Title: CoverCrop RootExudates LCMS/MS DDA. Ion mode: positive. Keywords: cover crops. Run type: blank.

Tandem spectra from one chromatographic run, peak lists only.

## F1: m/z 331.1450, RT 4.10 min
{"mz": [81.0659,111.0424,111.0498,202.1577,205.1390,206.1347,216.1242,217.1059,217.1162,218.1095,232.1852,250.1137,286.1175,301.1599],
 "rel_int": [41,70,114,103,125,85,41,999,190,69,54,50,42,51]}

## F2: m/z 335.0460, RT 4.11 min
{"mz": [69.0714,97.0699,98.0076,103.0614,104.0643,109.0328,129.0556,149.0242,157.1062,159.1158,166.0520,171.0152,180.0034,185.0953,187.0507,190.0918,191.1175,193.0709,197.1340,207.0775,208.0712,215.0586,221.1293,223.1616,224.1746,236.0415,237.1217,254.1502,277.0718,280.2044,294.1436,304.1387,317.2225,318.1743,318.2088,319.7700],
 "rel_int": [331,979,303,394,484,282,828,999,414,424,383,293,939,282,404,326,363,363,434,706,434,767,575,323,908,363,373,656,977,545,303,363,394,313,868,333]}

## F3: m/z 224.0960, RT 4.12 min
{"mz": [56.9445,68.0517,71.0336,93.9741,96.0431,97.0357,97.9706,98.9745,99.9528,100.1146,100.9331,101.9533,107.9893,115.0600,121.0278,123.0901,124.0515,124.8946,132.0449,135.0399,135.1010,137.0938,142.9058,146.1113,147.0111,147.0362,153.0259,165.0228,171.0898,196.1045,206.0777,206.1460,207.1212,208.0818,209.0845,222.0321],
 "rel_int": [91,124,63,79,115,94,744,118,121,88,88,233,67,88,127,103,139,109,73,76,73,88,248,85,600,70,97,999,82,76,82,88,70,67,112,85]}

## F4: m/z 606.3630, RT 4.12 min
{"mz": [81.0362,139.0748,140.0392,208.1014,216.9379,244.1255,245.1175,251.1042,264.1376,275.1069,296.2014,315.1724,318.1945,327.1405,330.0680,351.1740,363.6845,414.2559,418.2430,422.2343,427.1034,428.1759,436.3159,441.6786,446.3560,452.2043,474.0324,492.3689,542.1644,544.2862,550.8301,563.2319,566.2199,585.1481,589.1487,602.7160],
 "rel_int": [636,363,318,424,333,333,348,348,333,424,908,378,454,409,318,333,424,333,318,318,424,999,393,378,424,424,363,575,439,363,515,318,363,469,333,363]}

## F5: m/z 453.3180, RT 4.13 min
{"mz": [114.0892,114.0964,209.1680,228.1604,322.2507,322.2677,323.2537,435.3349,436.3399],
 "rel_int": [62,87,183,88,278,119,167,999,321]}

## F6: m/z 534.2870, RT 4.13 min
{"mz": [70.0658,90.0676,103.0363,103.0434,108.0452,116.0646,131.0685,133.0824,134.0919,141.0604,177.1074,184.0776,191.0975,213.1181,213.1284,214.1278,221.1410,258.0694,271.1284,293.1572,295.1743,316.0615,316.6787,336.2538,351.0907,365.1328,429.1701,454.2015,470.2482,473.2737,491.2591,492.1326,516.2456,517.1741,524.3111,534.2900],
 "rel_int": [184,264,976,609,276,230,287,999,149,178,141,178,196,216,427,149,149,138,138,207,138,155,149,304,144,276,155,327,207,149,689,385,155,172,144,144]}

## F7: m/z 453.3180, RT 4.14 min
{"mz": [114.0930,209.1657,226.1891,226.1973,228.1635,322.2498,323.2599,435.3351,436.3376],
 "rel_int": [69,122,65,50,63,357,63,999,300]}

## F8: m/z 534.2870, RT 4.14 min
{"mz": [87.0458,89.0510,89.0570,89.0621,103.0296,103.0410,121.0946,133.0875,147.0591,157.0897,159.0744,177.1113,177.1215,189.0814,191.0941,196.1357,207.1111,213.0352,213.1240,219.1288,235.1236,283.9543,302.1985,308.6915,350.0890,392.6997,418.6569,432.7746,489.1385,494.2985,500.1571,517.2510,517.2955,519.2260,526.2598,534.2803],
 "rel_int": [157,89,166,152,123,550,116,999,103,82,87,240,84,150,171,150,76,126,713,95,89,97,100,84,82,87,105,95,163,95,155,84,205,100,105,114]}

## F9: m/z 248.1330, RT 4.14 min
{"mz": [55.0524,81.0721,83.0841,91.0576,98.0962,103.0539,103.0603,120.0520,120.0757,120.0850,121.0943,122.0609,122.0688,123.0736,124.0878,128.0674,131.0874,141.9972,144.0311,147.0558,149.1017,150.1044,161.1237,166.0639,166.0881,166.9986,167.0563,169.0342,173.0748,173.0822,202.0862,202.1672,204.1173,219.0417,220.1365,223.1333],
 "rel_int": [71,93,120,398,59,250,152,86,249,999,250,193,308,71,64,135,59,59,96,93,66,76,111,88,341,56,74,84,76,64,59,64,103,64,61,56]}

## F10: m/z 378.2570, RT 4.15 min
{"mz": [81.0686,83.0399,86.0647,86.1007,98.0569,98.0624,100.0833,107.0931,109.0991,115.0837,117.0767,166.0919,172.1066,209.2004,221.0954,224.0573,229.1620,231.1058,240.2454,262.1203,272.9308,278.2464,278.2626,288.2257,288.2493,296.2590,306.2432,307.2373,307.2480,307.2662,324.2466,324.2575,325.2605,342.2624,343.2711,361.1562],
 "rel_int": [68,66,124,201,155,238,83,201,123,62,66,99,84,72,72,87,70,116,191,81,156,267,114,244,128,258,999,105,395,86,206,197,172,210,71,83]}

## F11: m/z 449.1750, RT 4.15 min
{"mz": [97.0706,113.1147,142.1319,143.0781,161.9491,182.1275,219.1271,231.0830,231.0930,234.1135,242.1068,243.0141,253.1335,254.0980,257.0979,261.1308,264.0809,268.8831,282.0938,284.7951,286.1856,288.1314,293.2275,301.1051,307.2063,314.1234,327.1201,346.1346,359.2190,363.0359,364.1790,376.7073,391.2064,403.2741,409.1534,432.2931],
 "rel_int": [210,388,501,202,324,194,259,263,505,210,227,477,259,210,299,356,202,210,267,210,380,202,324,267,202,453,340,267,227,267,202,291,999,307,251,227]}

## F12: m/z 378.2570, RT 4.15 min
{"mz": [86.0608,98.0599,100.0785,111.0601,122.0698,140.0661,147.1228,149.0257,153.1316,175.1489,185.1619,187.0086,187.1238,188.0897,191.1823,207.0840,235.1661,247.2008,257.1871,260.2262,261.1063,261.1479,270.1136,277.0989,278.2469,279.2529,288.2236,294.0460,296.2650,306.2460,307.2540,324.2540,342.2587,343.2201,351.2409,378.2517],
 "rel_int": [192,403,177,118,118,149,239,143,115,174,130,183,136,205,198,118,106,112,140,115,121,109,143,109,264,378,112,106,233,828,341,999,223,127,152,164]}

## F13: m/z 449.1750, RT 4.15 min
{"mz": [108.0855,129.0667,140.1375,144.0792,147.0122,170.1053,173.0779,181.1271,189.0944,207.0985,217.1041,221.0949,236.1741,255.0272,261.1311,266.1495,269.2560,282.1779,287.0361,291.2054,302.0231,319.1290,319.1659,343.1800,345.1906,356.0749,358.1893,362.9556,363.1697,368.9917,370.1324,387.2027,403.2659,404.1896,405.1821,409.1750],
 "rel_int": [364,458,406,406,812,468,291,344,291,302,375,291,437,323,688,479,468,437,302,677,302,999,323,302,312,510,749,552,520,312,520,448,312,375,853,323]}

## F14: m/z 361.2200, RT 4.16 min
{"mz": [128.0744,261.1623,261.1750,262.1435,262.1668,263.1523,279.1714,280.1739],
 "rel_int": [41,292,50,999,52,105,965,92]}

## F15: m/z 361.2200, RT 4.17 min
{"mz": [244.1342,261.1571,262.1444,263.1507,263.1597,279.1721,280.1759,344.2302,361.2236],
 "rel_int": [49,123,994,45,59,999,255,42,61]}

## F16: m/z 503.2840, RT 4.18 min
{"mz": [89.0605,131.0767,133.0874,134.0925,177.1114,243.0947],
 "rel_int": [999,63,713,101,97,42]}

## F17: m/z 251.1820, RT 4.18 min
{"mz": [83.0899,93.0685,97.0234,106.0653,107.0916,110.0962,121.0283,124.1138,133.0938,134.0958,143.0591,149.0244,149.0334,150.0273,151.1247,152.0972,152.1050,152.1141,159.1136,169.1296,169.1393,170.0745,206.0635,235.0814],
 "rel_int": [67,103,41,44,197,133,111,59,48,391,41,999,200,46,255,86,90,72,63,333,191,41,49,41]}

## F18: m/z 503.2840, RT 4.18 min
{"mz": [87.0434,87.0490,89.0604,117.0900,131.0761,133.0871,134.0927,177.1141,428.2108],
 "rel_int": [57,72,999,48,66,987,57,191,43]}

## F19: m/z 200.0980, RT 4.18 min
{"mz": [55.0576,72.0457,72.8919,82.0310,83.0871,84.0861,100.0406,103.0550,127.0507,127.0590,128.0461,154.0664,154.0765],
 "rel_int": [109,374,55,70,413,54,999,73,71,52,42,136,84]}

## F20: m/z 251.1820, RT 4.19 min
{"mz": [65.0430,91.0562,97.0933,103.0590,106.0667,109.1000,110.0977,117.0541,124.0086,134.0951,134.1060,146.0974,149.0246,151.0127,151.1218,152.0419,152.1086,169.1308,169.1405,170.1424,193.0534,208.1452,237.0568],
 "rel_int": [73,94,41,42,73,43,82,50,51,320,127,43,999,57,134,58,60,238,135,78,117,52,57]}

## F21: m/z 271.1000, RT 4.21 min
{"mz": [81.0764,111.0831,113.0248,117.0380,124.0952,126.1350,139.0462,139.0537,145.0165,148.0806,148.0909,152.0600,154.0463,156.1027,161.0647,162.0386,163.1475,168.0831,170.0734,174.0690,175.0671,183.0712,183.0822,186.1523,189.0430,189.0519,189.0725,190.1406,205.0872,214.1350,216.0820,227.1140,233.0667,233.0785,234.0792,259.0877],
 "rel_int": [87,89,96,100,73,93,75,82,999,82,71,187,91,89,444,75,68,84,139,153,71,137,439,75,383,298,82,77,173,89,80,122,593,153,125,89]}

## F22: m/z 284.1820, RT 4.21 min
{"mz": [81.0693,97.0668,105.0499,108.0327,109.1010,111.0544,111.9652,112.1135,113.1176,125.1025,129.0789,130.0653,131.0805,133.1009,140.0788,155.1059,156.0855,167.0581,184.1356,185.0564,185.1069,192.0924,194.0985,195.0533,196.1750,197.0458,203.0733,212.1664,214.0116,222.1438,225.0783,225.1219,244.0996,257.1846,266.1417,281.0099],
 "rel_int": [149,62,49,53,87,80,67,999,93,73,51,62,107,47,87,51,49,98,53,55,51,47,55,100,82,140,64,55,53,47,75,87,122,69,53,62]}

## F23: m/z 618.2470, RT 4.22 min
{"mz": [116.0688,148.0508,184.1749,195.0751,196.0757,217.1331,217.1453,218.1426,229.1755,236.1257,245.1314,259.0831,287.0269,291.1624,311.0661,320.1429,338.1556,344.1268,356.1328,358.1217,358.1743,360.1916,361.1780,393.9994,450.6664,455.1352,475.1923,475.2098,494.9143,503.2052,524.7076,562.2653,565.2418,572.3394,591.2021,601.3223],
 "rel_int": [77,57,54,146,54,999,495,79,65,71,677,90,63,82,132,90,88,75,276,54,54,213,75,80,169,57,97,108,56,77,119,115,80,69,56,88]}

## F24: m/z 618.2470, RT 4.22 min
{"mz": [115.9862,169.0647,197.0902,217.1343,218.1342,223.1056,244.1365,245.1272,257.1425,259.0731,259.0892,261.0821,264.1401,356.1148,356.1289,360.1843,360.1973,372.0894,396.1154,408.1381,414.0884,435.5052,439.1802,446.1440,464.7094,475.2088,476.2041,504.1235,536.2921,546.7590,550.6799,554.2481,554.2703,576.2523,602.2672,611.3217],
 "rel_int": [74,60,58,999,92,58,49,324,49,107,139,55,55,72,161,231,190,67,51,69,90,58,63,47,127,290,167,60,113,51,106,58,72,51,56,107]}

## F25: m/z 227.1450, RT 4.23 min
{"mz": [55.0579,57.0722,73.0339,83.0504,83.0567,83.0845,100.0780,100.9334,101.0826,103.9271,111.0436,111.0499,128.0732,128.0818,129.0795,146.0131,153.0826,169.1462,172.0752,181.0669,182.0649,182.1553,183.1625,185.1090,185.1211,209.1229,210.1491,210.1667],
 "rel_int": [43,43,47,52,72,41,999,105,100,43,390,231,77,54,49,44,67,54,70,80,41,777,160,44,49,47,61,56]}

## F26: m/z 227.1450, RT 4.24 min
{"mz": [57.0367,67.0611,82.0634,83.0888,84.0444,93.0590,100.0758,100.0829,100.1086,100.1155,100.9330,100.9555,101.0822,101.9411,108.0946,111.0415,111.0497,119.0877,123.1215,128.0694,131.0353,141.0687,146.0598,146.1015,154.0796,165.0675,171.0944,181.0856,182.1481,182.1590,185.1108,186.0887,195.1072,198.1298,210.1498,213.1461],
 "rel_int": [79,72,116,79,62,62,999,476,62,83,53,105,132,62,132,367,136,68,53,294,53,53,94,88,147,55,55,92,130,818,105,64,64,57,92,88]}

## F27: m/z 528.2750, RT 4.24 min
{"mz": [86.0992,115.0278,161.0170,166.0654,175.0822,203.0995,203.1122,227.1311,227.1439,228.1500,250.1098,253.1975,268.2134,271.1713,278.1328,283.0414,298.2543,312.1167,314.1521,317.1576,339.7694,340.2511,359.1275,367.1958,370.1694,376.0488,378.1788,389.8478,401.1924,431.2401,451.1568,465.2367,486.7556,488.1248,512.0983,520.2663],
 "rel_int": [666,296,296,333,531,543,321,569,813,555,345,419,370,333,345,370,296,296,814,432,457,333,432,308,617,296,407,863,370,308,999,382,370,432,321,370]}

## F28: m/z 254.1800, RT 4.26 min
{"mz": [58.0658,80.0511,86.0929,86.1013,86.1070,93.9906,96.0851,100.1124,106.0643,121.1038,124.0759,124.0834,125.0767,131.0931,133.0967,142.1601,143.1665,171.9690,172.0787,180.1235,180.1398,197.1471,198.1530,208.1169,218.0987],
 "rel_int": [49,63,55,330,60,45,174,999,144,43,681,370,104,47,52,860,135,70,126,61,133,88,42,80,42]}

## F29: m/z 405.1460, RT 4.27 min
{"mz": [69.0766,136.9315,165.0962,185.0591,202.0854,203.0415,204.1044,216.8777,217.1146,224.9504,229.1297,229.1434,242.1954,264.2070,275.1007,278.1522,278.1768,279.9763,280.9860,282.9928,283.0215,287.1180,302.2826,305.0921,313.1571,319.1892,320.0082,321.6983,324.2124,330.1089,347.1683,348.1774,362.0033,362.1731,367.1755,405.1442],
 "rel_int": [102,74,91,133,63,63,95,105,67,86,128,91,214,65,112,77,140,105,84,63,70,65,126,74,63,74,86,72,93,100,999,191,67,72,77,180]}

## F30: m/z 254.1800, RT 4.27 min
{"mz": [86.0967,96.0837,100.1132,101.1184,106.0662,124.0760,124.0836,126.1307,142.1609,143.1657,166.1315,180.0538,180.1392,198.1560,199.1519],
 "rel_int": [207,64,751,76,45,491,139,57,999,72,44,46,112,123,49]}

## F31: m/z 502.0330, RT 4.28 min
{"mz": [76.0374,104.0287,135.0821,136.0464,149.0243,171.1196,176.9685,193.9774,204.1118,208.0620,220.9512,241.1124,242.0010,242.0091,251.9923,270.0028,276.1258,279.9889,295.9805,313.9903,323.9707,341.9813,342.0042,342.9928,357.0178,385.9690,385.9824,386.9710,386.9877,401.1912,438.1977,441.0916,458.2784,467.2949,484.2299,484.2834],
 "rel_int": [102,73,74,87,437,92,75,82,114,84,152,95,170,271,106,181,99,295,78,102,125,542,129,246,223,999,542,152,107,107,77,134,109,112,70,77]}

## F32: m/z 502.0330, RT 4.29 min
{"mz": [149.0233,205.9737,220.9500,226.0065,230.0644,251.9850,252.0001,252.9925,270.0039,271.0019,279.9802,295.9725,295.9850,297.9985,313.9819,341.9817,342.9945,357.0163,385.9731,386.9702,386.9904,415.0706],
 "rel_int": [154,49,53,50,45,83,47,73,69,81,91,63,57,75,48,296,64,107,999,125,83,55]}

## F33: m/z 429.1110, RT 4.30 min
{"mz": [101.0709,157.0520,170.0948,177.0974,179.0405,203.0495,214.1688,215.0473,215.0578,215.0844,216.0583,225.2059,237.0756,237.0862,255.0850,256.0798,257.1058,269.0679,271.1791,277.1492,281.0956,282.1397,285.1385,303.1458,307.1352,312.2032,316.0858,325.0961,332.0932,349.1496,350.6555,367.1717,371.0781,371.0956,372.0352,412.2260],
 "rel_int": [89,534,130,114,692,99,81,360,111,99,94,79,285,104,999,184,84,81,99,117,107,122,81,175,92,79,89,626,191,155,173,130,157,346,125,237]}

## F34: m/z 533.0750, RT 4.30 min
{"mz": [204.9807,204.9960,263.0240,309.0269,352.9959,354.0060,411.0404,429.0508,430.0516,430.0691],
 "rel_int": [451,65,87,94,558,46,144,999,114,82]}

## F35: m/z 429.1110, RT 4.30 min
{"mz": [99.0070,99.0166,112.1135,124.0140,151.0331,157.0360,157.0480,157.1001,169.0466,179.0316,185.1243,207.0644,215.0364,215.0494,215.0877,215.0949,220.0647,237.0687,244.0996,255.0900,262.1513,273.0860,295.2113,317.0701,319.3879,325.0817,325.0980,329.0896,331.1349,353.0941,362.0994,367.1528,367.2068,371.0973,412.0450,412.2172],
 "rel_int": [103,113,129,113,97,126,422,110,119,367,106,122,106,393,131,160,116,129,97,999,103,238,100,106,412,387,357,116,158,123,97,142,161,818,104,198]}

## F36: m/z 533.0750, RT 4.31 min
{"mz": [149.0216,204.9746,204.9836,215.0717,232.9757,263.0244,263.0375,291.0175,309.0160,309.0259,309.0388,352.9969,354.0052,371.0085,411.0358,411.0552,412.0446,419.1872,429.0500,430.0630,432.2053],
 "rel_int": [53,151,470,41,99,140,44,46,49,163,54,426,48,63,87,43,68,79,999,126,41]}

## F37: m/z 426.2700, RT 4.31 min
{"mz": [145.0184,196.1352,196.1452,213.1609,214.1403,214.1527,214.1660],
 "rel_int": [44,77,66,999,79,229,81]}

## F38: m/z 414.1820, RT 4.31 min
{"mz": [86.0997,89.0641,98.1023,112.1112,117.1039,140.0699,144.0615,149.0238,162.1202,165.0800,167.0418,169.1435,215.1033,224.1044,235.0798,243.0895,249.1321,253.0790,258.0917,296.0606,298.2402,301.0975,316.1191,328.1178,332.1118,332.1427,338.1414,351.1494,357.0220,368.2093,368.9825,369.1183,369.2162,394.1120,396.2725,397.2039],
 "rel_int": [281,359,582,398,281,320,330,999,262,524,320,475,281,272,320,281,427,281,339,272,272,281,291,330,427,281,320,398,389,446,407,349,272,737,291,272]}

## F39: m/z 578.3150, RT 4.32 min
{"mz": [89.0617,103.0392,121.0872,133.0845,133.0947,147.0667,175.1040,177.1112,184.1515,191.0867,221.1323,233.1654,243.0307,265.1658,286.0396,286.0505,299.0518,299.0722,316.0454,316.0613,316.0771,317.0645,338.0340,393.1140,394.1241,397.1213,411.1849,414.1784,418.1895,435.1992,446.0651,480.2080,524.6240,534.3038,561.3186,578.3204],
 "rel_int": [999,358,263,838,326,294,137,862,204,145,208,133,345,145,165,551,243,283,196,502,188,413,180,188,125,184,157,157,176,141,239,133,149,188,215,345]}

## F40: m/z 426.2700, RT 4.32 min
{"mz": [99.0589,112.0572,115.0630,124.1170,145.0173,169.1064,196.1319,212.1424,213.1562,213.1671,214.1433,214.1576,214.1686,214.7715,215.0538,234.0304,264.1333,270.0515,283.0504,287.0517,323.1191,361.1621,369.1672,391.2133,409.0965,409.1883],
 "rel_int": [42,66,56,49,54,42,179,46,739,999,213,96,103,79,72,45,57,46,46,52,48,54,42,66,49,64]}
